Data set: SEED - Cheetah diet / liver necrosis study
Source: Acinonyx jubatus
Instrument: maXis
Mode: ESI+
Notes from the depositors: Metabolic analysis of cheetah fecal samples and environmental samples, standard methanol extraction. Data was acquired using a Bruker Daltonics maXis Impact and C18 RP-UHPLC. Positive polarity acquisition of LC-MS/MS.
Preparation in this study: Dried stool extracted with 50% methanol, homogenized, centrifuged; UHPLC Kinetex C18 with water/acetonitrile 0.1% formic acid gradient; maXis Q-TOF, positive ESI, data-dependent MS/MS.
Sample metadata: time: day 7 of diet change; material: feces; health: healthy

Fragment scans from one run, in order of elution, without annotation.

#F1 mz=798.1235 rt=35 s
strong (>30%): 160.0760 177.1030
medium (5-30%): 178.1057 161.0801
weak (<5%): 622.0283 132.0438 132.0821 148.0748

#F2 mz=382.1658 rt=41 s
strong (>30%): 202.0394 184.0288 220.0499
medium (5-30%): 283.0973 156.0341 84.9607 185.0316 174.0447 138.0228 203.0421
weak (<5%): 301.1078 192.0557 284.1003 237.0900

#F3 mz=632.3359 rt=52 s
strong (>30%): 632.3378
medium (5-30%): 175.1212 158.0927 258.1108 503.2994 358.2047
weak (<5%): 345.1438 327.1329 201.1273 614.3351 504.3076 156.1108 630.3420 155.1184

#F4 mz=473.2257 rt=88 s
strong (>30%): 223.0719 195.0786
medium (5-30%): 116.0716 224.0748 294.1455 196.0823
weak (<5%): 166.0528

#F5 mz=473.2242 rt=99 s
strong (>30%): 223.0715 195.0778
medium (5-30%): 116.0696 294.1445 322.1400 224.0726 144.0813 196.0828
weak (<5%): 166.0533 232.1484 161.0703 157.0982 323.1483 202.0854

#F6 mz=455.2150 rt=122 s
strong (>30%): 223.0714 195.0778
medium (5-30%): 224.0755 116.0714 196.0791 294.1457 213.0890 232.1445 322.1395 161.0715 323.1460
weak (<5%): 120.0464 149.0693

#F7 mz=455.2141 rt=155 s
strong (>30%): 223.0722 195.0772
medium (5-30%): 116.0722 224.0754 342.1654 196.0823 294.1447 295.1479 120.0823 322.1384
weak (<5%): 232.1475 129.1048 136.0748 167.0804

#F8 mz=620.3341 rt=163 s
strong (>30%): 540.0058 477.9903
medium (5-30%): 558.0197 475.9949 393.9715 455.9888 413.9789 415.9750 331.9538 541.0091 351.9622 289.9458 329.9615 457.9838

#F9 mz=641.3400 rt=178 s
strong (>30%): 261.1251 235.1440
medium (5-30%): 360.1955 127.0880 206.1188 262.1270 234.1122 244.0979 217.1559 136.0800 162.0538 72.0823 216.1007 477.2706

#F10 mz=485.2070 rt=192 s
strong (>30%): 223.0719 195.0772
medium (5-30%): 224.0756 294.1459 322.1401 116.0721 196.0797
weak (<5%): 232.1478 86.0968 243.0801 166.0522 323.1408 157.0997 70.0662

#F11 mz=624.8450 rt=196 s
strong (>30%): 622.0289
medium (5-30%): 623.0328 540.0076 477.9903
weak (<5%): 558.0179 475.9935 393.9701 455.9883

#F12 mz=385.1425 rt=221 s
strong (>30%): 180.1025
medium (5-30%): 124.0764 181.1059 303.1714
weak (<5%): 138.0908

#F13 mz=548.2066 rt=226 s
strong (>30%): 343.1655 344.1678
medium (5-30%): 120.0828 545.3049 466.2325 159.0947 345.1511 180.1002 124.0744 129.1034 86.0978 482.2362 84.0835 467.2293

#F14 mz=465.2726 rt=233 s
strong (>30%): 344.1739 465.2719 241.1303
medium (5-30%): 343.1652 170.0924 285.1600 345.1785 197.1393 447.2603 109.0755
weak (<5%): 153.0650 224.1038 207.1392 242.1349

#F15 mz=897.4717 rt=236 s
strong (>30%): 637.3195 897.4702 638.3204 353.1815 613.3364
medium (5-30%): 371.1934 254.1144 631.3445 272.1234 267.1349 343.1987 454.2336 472.2424 614.3315

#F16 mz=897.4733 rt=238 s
strong (>30%): 637.3192 897.4692 638.3241 254.1138 371.1917 353.1828
medium (5-30%): 613.3297 472.2387 632.3455 343.1974 631.3389 732.3983 272.1258 454.2339

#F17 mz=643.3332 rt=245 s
strong (>30%): 500.2396 377.1725 470.2289 501.2472
medium (5-30%): 502.2520 378.1754 346.1539 471.2358 416.1967 301.1540 464.2138 466.2286 333.1452 625.3224

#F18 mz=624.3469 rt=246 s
strong (>30%): 622.0291
medium (5-30%): 466.2346 467.2405 540.0071 468.2473 591.3168
weak (<5%): 477.9896 558.0191 343.1670 344.1735 475.9939 469.2509 592.3211 455.9896

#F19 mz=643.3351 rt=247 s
strong (>30%): 500.2382 377.1722 501.2479 470.2255
medium (5-30%): 482.2308 502.2495 378.1771 180.1015 607.3138 359.1660 623.3034 625.3120 399.1821 466.2307

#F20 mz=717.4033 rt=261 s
strong (>30%): 328.2247 183.1493 211.1454
medium (5-30%): 700.3300 169.1353 407.2624 231.1701 524.3425 197.1310 70.0670 329.2276 184.1515 308.1994 212.1484

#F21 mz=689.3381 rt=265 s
strong (>30%): 447.1770 354.1175 352.1056 429.1653 273.1610
medium (5-30%): 289.1574 445.1605 271.1453 291.1720 211.1446 448.1805 427.1503 498.2242 516.2346

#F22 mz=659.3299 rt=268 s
strong (>30%): 500.2369 303.1726 470.2297 377.1706 501.2431 301.1548
medium (5-30%): 502.2520 390.1573 304.1746 607.3156 433.1979 625.3161 378.1779 608.2957

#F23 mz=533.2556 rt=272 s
strong (>30%): 409.1793
medium (5-30%): 410.1845 533.2546 142.9385
weak (<5%): 411.1859 411.2521 180.1032

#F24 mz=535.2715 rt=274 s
strong (>30%): 410.1865 409.1793 535.2710
medium (5-30%): 293.1297 411.1905 533.2571 294.1320
weak (<5%): 412.1960 247.1244 481.2522 245.1073 142.9371 350.1678 126.0933

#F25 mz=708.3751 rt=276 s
strong (>30%): 458.2082 708.3767 706.3611 459.2144
medium (5-30%): 585.3019 584.3004 460.2171 524.2798 511.2704 582.2861 583.2890 525.2820 398.1889 458.1382

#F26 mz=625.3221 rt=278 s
strong (>30%): 622.0290
medium (5-30%): 623.0328 540.0071 477.9899
weak (<5%): 558.0150 393.9721 455.9881 475.9954 541.0067

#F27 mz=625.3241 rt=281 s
strong (>30%): 622.0293 623.0322
medium (5-30%): 540.0077 558.0170
weak (<5%): 477.9907 475.9942 393.9732 541.0088 377.1727 502.2520 455.9865 413.9770 415.9727 331.9549

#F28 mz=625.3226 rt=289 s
strong (>30%): 622.0286 623.0322
medium (5-30%): 540.0070 477.9906
weak (<5%): 558.0173 468.2130 455.9889 393.9714 500.2411 541.0063 623.3051 301.1551 475.9940 414.1774

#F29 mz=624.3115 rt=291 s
strong (>30%): 622.0287
medium (5-30%): 540.0060
weak (<5%): 477.9908 558.0168 475.9970 393.9726 455.9881

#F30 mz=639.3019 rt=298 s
strong (>30%): 301.1559 429.1656 431.1822 516.2326
medium (5-30%): 430.1702 413.1702 639.3035 329.1520 302.1610 432.1871 401.1694 303.1333 328.1431 303.1713
